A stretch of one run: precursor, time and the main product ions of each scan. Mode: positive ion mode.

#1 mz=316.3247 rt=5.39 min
top | 316.321
low | 314.324 / 297.158 / 261.194 / 212.197 / 150.066 / 149.059 / 106.086 / 100.986

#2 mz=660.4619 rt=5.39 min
top | 643.428 / 199.169
high | 644.434
mid | 645.429 / 375.268 / 200.173 / 133.084
low | 646.429 / 631.865 / 481.324 / 471.264 / 450.309 / 449.337 / 445.265 / 431.285 / 405.290 / 393.298 / 362.272 / 343.245 / 339.206 / 332.280 / 331.251 / 292.059 / 277.164 / 268.265 / 240.233 / 234.146 / 233.139 / 201.171 / 195.124 / 189.113 / 177.115 / 155.145 / 122.017 / 101.060 / 95.085

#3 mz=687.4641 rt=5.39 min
top | 199.169
mid | 393.283 / 277.169 / 200.173 / 177.113 / 133.084
low | 685.663 / 624.274 / 599.420 / 481.333 / 437.326 / 387.280 / 384.061 / 382.140 / 377.281 / 375.271 / 339.194 / 332.266 / 321.195 / 318.247 / 295.174 / 273.208 / 266.175 / 240.152 / 239.152 / 233.135 / 221.138 / 219.049 / 215.129 / 195.121 / 189.111 / 187.929 / 102.070 / 101.062

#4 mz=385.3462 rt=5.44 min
top | 282.279
mid | 341.133 / 283.282
low | 385.346 / 377.148 / 359.139 / 342.127 / 323.117 / 306.110 / 305.113 / 284.287 / 270.951 / 268.245 / 263.196 / 237.149 / 191.110 / 173.096 / 172.940 / 147.083 / 136.920 / 135.082

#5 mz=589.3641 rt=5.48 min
top | 289.144
mid | 290.147
low | 549.315 / 509.332 / 451.251 / 359.134 / 343.149 / 341.145 / 340.917 / 311.127 / 307.150 / 251.911 / 247.238 / 227.196 / 199.121 / 197.115

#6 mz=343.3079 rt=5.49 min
top | 240.232
mid | 241.235 / 164.081 / 107.048
low | 341.127 / 328.940 / 282.292 / 254.255 / 242.246 / 172.943 / 163.081 / 105.035

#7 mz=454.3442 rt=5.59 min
top | 199.169
mid | 438.315 / 437.309 / 200.172
low | 454.340 / 350.265 / 331.256 / 283.182 / 265.164 / 263.158 / 243.191 / 227.201 / 208.995 / 205.113 / 198.802 / 195.010 / 177.119 / 133.085

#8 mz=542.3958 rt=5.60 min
top | 199.170
high | 525.363
mid | 526.363 / 200.173
low | 539.823 / 531.823 / 527.371 / 520.034 / 519.499 / 518.231 / 509.995 / 508.003 / 507.332 / 500.486 / 491.295 / 461.282 / 459.098 / 457.254 / 434.267 / 433.903 / 375.274 / 331.247 / 259.161 / 243.189 / 227.199 / 217.156 / 215.130 / 201.171 / 199.130 / 189.042 / 183.179 / 177.115 / 163.026 / 145.086 / 133.086 / 101.062

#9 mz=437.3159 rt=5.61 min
top | 199.168
mid | 423.344 / 227.201 / 200.173 / 133.088
low | 403.151 / 394.294 / 394.199 / 391.162 / 374.233 / 371.005 / 353.173 / 338.297 / 331.252 / 309.204 / 261.142 / 259.161 / 243.194 / 236.097 / 228.203 / 221.141 / 117.050

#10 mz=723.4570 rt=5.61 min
top | 723.451
mid | 523.278
low | 720.497 / 710.774 / 686.179 / 634.692 / 542.269 / 541.297 / 497.266 / 479.256 / 395.974 / 385.739 / 333.135 / 289.128 / 257.136 / 244.874 / 133.082

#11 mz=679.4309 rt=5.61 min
top | 679.423
low | 668.951 / 659.467 / 617.752 / 604.981 / 590.206 / 576.239 / 559.342 / 554.776 / 480.247 / 479.239 / 435.225 / 412.998 / 388.081 / 337.099 / 327.794 / 309.274 / 289.165 / 228.200 / 212.137 / 190.111 / 187.069 / 160.107 / 146.089 / 145.019 / 142.061 / 139.011

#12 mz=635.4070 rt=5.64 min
top | 635.399
low | 633.466 / 633.367 / 632.460 / 632.365 / 595.468 / 591.366 / 589.429 / 588.560 / 586.864 / 572.723 / 571.890 / 556.433 / 555.418 / 553.357 / 540.766 / 536.378 / 533.357 / 515.356 / 489.916 / 487.086 / 485.223 / 477.307 / 443.271 / 437.230 / 435.210 / 415.256 / 377.215 / 372.780 / 353.218 / 322.160 / 254.960 / 239.082 / 227.200 / 221.135 / 193.044

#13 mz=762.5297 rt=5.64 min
top | 227.201
high | 762.518 / 746.499 / 745.489
mid | 747.501 / 567.299 / 263.151 / 228.199 / 199.130 / 133.087
low | 745.362 / 716.419 / 711.373 / 679.425 / 679.330 / 579.169 / 563.652 / 557.932 / 540.386 / 508.344 / 508.264 / 496.349 / 419.228 / 401.297 / 386.786 / 343.010 / 323.168 / 277.160 / 273.136 / 254.144 / 239.094 / 201.112 / 189.117 / 110.104

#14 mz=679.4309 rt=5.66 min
top | 679.423
low | 677.364 / 668.931 / 659.448 / 601.353 / 600.461 / 599.441 / 597.352 / 593.398 / 580.368 / 579.363 / 578.396 / 560.390 / 559.383 / 534.289 / 532.356 / 524.810 / 523.745 / 507.273 / 479.245 / 441.272 / 403.195 / 365.136 / 355.155 / 335.216 / 298.232 / 291.187 / 287.188 / 287.142 / 239.146 / 228.213 / 227.202 / 225.155 / 221.144 / 168.865 / 142.939

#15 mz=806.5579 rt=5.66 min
top | 806.548 / 227.201
high | 790.528 / 789.517 / 710.483 / 709.465
mid | 791.518 / 711.477 / 379.199 / 239.152 / 233.134 / 228.204 / 133.087
low | 804.414 / 792.523 / 756.432 / 723.352 / 706.512 / 705.510 / 700.018 / 654.412 / 611.323 / 508.394 / 503.323 / 407.197 / 389.151 / 325.265 / 295.173 / 283.216 / 283.172 / 258.214 / 249.271 / 185.173 / 129.008

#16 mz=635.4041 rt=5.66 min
top | 635.398
low | 633.295 / 632.462 / 615.397 / 612.894 / 585.805 / 557.420 / 557.326 / 556.433 / 555.405 / 549.357 / 515.361 / 505.287 / 460.321 / 449.225 / 443.292 / 438.220 / 435.225 / 371.229 / 355.149 / 345.160 / 309.187 / 273.136 / 265.193 / 249.262 / 248.258 / 243.160 / 243.123 / 230.226 / 228.207 / 193.038 / 179.128

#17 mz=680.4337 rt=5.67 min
top | 680.428
mid | 479.251 / 355.154 / 333.182
low | 659.432 / 657.848 / 599.430 / 599.263 / 598.368 / 580.354 / 579.401 / 579.362 / 561.373 / 559.379 / 526.318 / 522.790 / 517.855 / 517.783 / 505.415 / 503.416 / 480.250 / 479.303 / 405.337 / 396.176 / 371.151 / 355.351 / 354.777 / 334.160 / 333.147 / 309.169 / 287.191 / 253.210 / 243.163 / 190.122 / 177.114 / 166.091

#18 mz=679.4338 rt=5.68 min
top | 679.424
mid | 355.150 / 333.168
low | 677.407 / 676.469 / 637.911 / 600.452 / 597.911 / 580.371 / 579.367 / 565.409 / 560.301 / 521.264 / 488.768 / 479.245 / 309.191 / 308.341 / 307.208 / 302.857 / 287.189 / 261.171 / 257.180 / 254.219 / 253.211 / 245.098 / 243.161 / 228.210 / 227.201 / 225.177 / 225.151 / 194.923 / 186.032 / 177.108 / 171.141 / 146.000 / 133.085

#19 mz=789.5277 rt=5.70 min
top | 227.200
high | 789.520
mid | 683.463 / 228.202
low | 628.416 / 624.863 / 594.314 / 539.374 / 523.385 / 490.347 / 478.228 / 459.264 / 458.259 / 351.187 / 327.251 / 307.178 / 271.240 / 251.143 / 239.155 / 234.152 / 233.134 / 221.142 / 219.120 / 215.127 / 183.101 / 177.109 / 168.103 / 145.115 / 145.082 / 135.080 / 134.088 / 133.086 / 101.058

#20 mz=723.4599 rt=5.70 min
top | 723.449
low | 721.435 / 721.386 / 705.926 / 704.472 / 703.485 / 702.466 / 681.920 / 542.287 / 524.263 / 523.270 / 514.337 / 490.352 / 435.229 / 433.207 / 428.272 / 411.147 / 404.701 / 393.733 / 352.250 / 292.141 / 265.161 / 252.148 / 229.208 / 228.207 / 227.201 / 215.063 / 207.060 / 177.110 / 168.103 / 156.978 / 133.081 / 95.085

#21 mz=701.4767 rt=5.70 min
top | 227.201
high | 701.471 / 579.356
mid | 435.237 / 345.267 / 288.193 / 287.187 / 269.182 / 228.204 / 189.109
low | 699.268 / 674.893 / 658.446 / 580.367 / 552.385 / 551.372 / 374.136 / 371.127 / 308.181 / 307.180 / 306.203 / 305.196 / 289.236 / 289.189 / 244.166 / 243.162 / 225.155 / 221.130 / 201.118 / 190.116 / 178.118 / 177.111 / 155.095 / 145.086 / 133.084 / 131.000

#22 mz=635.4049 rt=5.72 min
top | 635.398
low | 594.343 / 591.443 / 435.218 / 409.207 / 328.219 / 295.187 / 249.265 / 248.261 / 227.200 / 227.141 / 210.123 / 177.111 / 169.198 / 133.082

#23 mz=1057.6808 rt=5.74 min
top | 296.295
high | 747.483 / 399.359 / 297.297
mid | 748.491 / 400.366
low | 1057.668 / 1055.694 / 749.494 / 689.484 / 585.342 / 452.195 / 437.312 / 421.345 / 397.328 / 385.159 / 372.235 / 367.150 / 349.135 / 298.295 / 239.238 / 109.102

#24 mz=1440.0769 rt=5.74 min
top | 421.341
high | 819.688 / 422.343
mid | 1131.880 / 1130.866 / 1129.874 / 820.694 / 423.351 / 296.296
low | 1440.067 / 1335.039 / 1132.906 / 1132.849 / 821.688 / 797.697 / 732.539 / 731.128 / 653.531 / 422.274 / 420.311 / 400.355 / 399.362 / 364.341 / 363.326 / 356.378 / 318.278 / 191.866

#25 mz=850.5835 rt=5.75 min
top | 850.572
high | 833.545 / 227.200
mid | 834.548 / 228.203
low | 835.540 / 685.834 / 655.344 / 595.412 / 445.236 / 431.305 / 401.360 / 400.373 / 399.360 / 395.222 / 359.289 / 341.352 / 309.272 / 307.183 / 297.295 / 296.292 / 296.182 / 265.161 / 230.204 / 229.205 / 221.143 / 189.114 / 145.083 / 133.088 / 131.066 / 127.076 / 101.060 / 99.045

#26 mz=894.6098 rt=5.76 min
top | 894.599 / 227.200
high | 877.565
mid | 878.586 / 228.205 / 133.085
low | 892.839 / 884.246 / 880.596 / 879.902 / 879.563 / 833.544 / 699.379 / 685.454 / 477.815 / 399.379 / 395.234 / 359.283 / 351.203 / 349.137 / 329.221 / 319.173 / 296.294 / 289.165 / 277.151 / 275.150 / 263.141 / 257.129 / 229.204 / 221.137 / 155.099 / 146.091 / 145.086 / 101.060

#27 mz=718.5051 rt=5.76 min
top | 701.465 / 227.200
mid | 702.473 / 228.205
low | 703.482 / 624.669 / 614.428 / 595.307 / 558.795 / 523.265 / 477.424 / 433.321 / 389.284 / 385.114 / 369.207 / 336.081 / 309.270 / 301.234 / 301.160 / 295.178 / 251.148 / 243.144 / 223.145 / 213.198 / 190.119 / 182.086 / 178.115 / 133.084

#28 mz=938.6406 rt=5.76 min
top | 938.629 / 227.199
high | 921.597
mid | 923.597 / 922.600 / 770.958 / 309.277 / 296.288 / 165.160 / 133.083
low | 932.599 / 921.694 / 351.240 / 228.202 / 201.107 / 177.116 / 145.086 / 131.073

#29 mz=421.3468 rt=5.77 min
top | 362.191 / 320.161 / 318.275
high | 406.138 / 401.139 / 400.162 / 399.164 / 364.346 / 363.338 / 344.174 / 339.201 / 320.302 / 319.204 / 316.174 / 302.200 / 298.166 / 297.294 / 296.295 / 237.118 / 230.204 / 179.005 / 133.003 / 126.052
mid | 321.290

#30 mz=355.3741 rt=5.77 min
top | 296.293
mid | 297.295 / 141.157
low | 296.347 / 193.049 / 143.003 / 109.109

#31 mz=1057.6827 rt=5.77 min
top | 296.295
high | 747.488
mid | 749.490 / 748.496 / 724.448 / 723.449 / 399.357 / 297.298
low | 1055.612 / 1049.179 / 1026.054 / 753.505 / 690.492 / 689.482 / 644.420 / 620.348 / 609.541 / 470.210 / 453.208 / 452.205 / 421.340 / 401.366 / 400.352 / 381.292 / 372.229 / 367.151 / 363.331 / 349.133 / 318.279 / 309.273 / 304.114 / 298.297 / 296.363 / 287.201 / 277.172 / 227.201

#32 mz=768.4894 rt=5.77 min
top | 768.479
low | 765.539 / 762.381 / 758.198 / 747.441 / 741.480 / 737.225 / 724.439 / 689.792 / 689.327 / 646.420 / 619.210 / 602.821 / 602.337 / 568.299 / 567.298 / 523.257 / 514.273 / 438.753 / 433.915 / 416.245 / 409.277 / 399.236 / 353.225 / 352.717 / 321.661 / 309.277 / 297.294 / 265.161 / 243.156 / 228.206 / 227.206 / 177.111 / 134.097 / 133.092 / 109.067

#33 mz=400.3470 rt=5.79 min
top | 296.296
mid | 297.299
low | 298.301 / 296.858

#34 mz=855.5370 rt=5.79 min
top | 855.528
low | 853.573 / 852.577 / 851.572 / 837.575 / 835.556 / 834.552 / 767.472 / 693.395 / 691.386 / 690.376 / 656.367 / 655.354 / 610.387 / 601.246 / 565.367 / 503.385 / 435.233 / 403.239 / 355.159 / 353.240 / 309.277 / 248.255 / 239.143 / 228.200 / 227.201 / 201.101 / 199.124 / 133.082 / 99.047

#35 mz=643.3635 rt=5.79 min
top | 253.213
mid | 333.175 / 254.218
low | 627.438 / 495.216 / 485.293 / 483.267 / 480.782 / 480.279 / 472.783 / 472.308 / 351.185 / 335.166 / 334.174 / 309.271 / 309.187 / 293.117 / 248.260 / 237.241 / 227.201 / 215.057 / 208.137 / 195.074 / 177.104 / 133.090 / 85.025

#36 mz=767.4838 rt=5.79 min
top | 767.477
low | 765.349 / 765.025 / 764.532 / 763.515 / 760.177 / 759.119 / 756.749 / 747.510 / 746.500 / 697.842 / 693.149 / 612.378 / 604.321 / 603.871 / 602.853 / 568.299 / 567.299 / 461.294 / 436.782 / 436.752 / 419.020 / 334.102 / 311.122 / 309.276 / 239.140 / 227.197 / 215.130 / 210.121 / 190.113 / 177.111 / 175.114 / 172.029 / 141.117 / 133.083 / 124.079

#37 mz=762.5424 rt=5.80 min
top | 745.496 / 227.200
high | 746.497
mid | 747.496 / 602.833 / 567.304 / 442.928 / 309.279 / 307.174 / 228.207 / 177.111 / 133.086
low | 756.798 / 748.510 / 743.490 / 727.467 / 648.389 / 619.374 / 603.319 / 433.317 / 409.279 / 395.222 / 387.200 / 328.211 / 306.177 / 283.182 / 277.146 / 251.149 / 238.167 / 231.062 / 181.030 / 146.090 / 117.093 / 111.074 / 102.066 / 101.058

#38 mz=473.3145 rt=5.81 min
top | 473.308
mid | 367.147
low | 471.410 / 387.161 / 385.157 / 368.152 / 365.196 / 349.134 / 346.254 / 330.164 / 292.107 / 261.175 / 241.145 / 227.200 / 183.177

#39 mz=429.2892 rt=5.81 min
top | 429.285
high | 367.145
mid | 385.160 / 349.132 / 261.176
low | 410.193 / 386.162 / 381.160 / 368.141 / 351.121 / 349.182 / 305.204 / 279.178 / 277.167 / 259.159 / 247.122 / 243.159 / 241.146 / 227.200 / 226.150 / 225.156 / 223.137 / 213.123 / 195.110 / 193.038 / 109.102

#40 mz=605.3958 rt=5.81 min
top | 405.209
mid | 602.358 / 585.412 / 556.350 / 443.761 / 406.216 / 392.295 / 371.748 / 309.281 / 278.989 / 273.137 / 261.130 / 259.113 / 229.108 / 227.201 / 218.103 / 217.106 / 215.092 / 173.077 / 168.106 / 147.817 / 135.114
low | 479.346 / 345.267

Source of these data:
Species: Homo sapiens
Mass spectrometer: maXis
Run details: material: skin swab
Study: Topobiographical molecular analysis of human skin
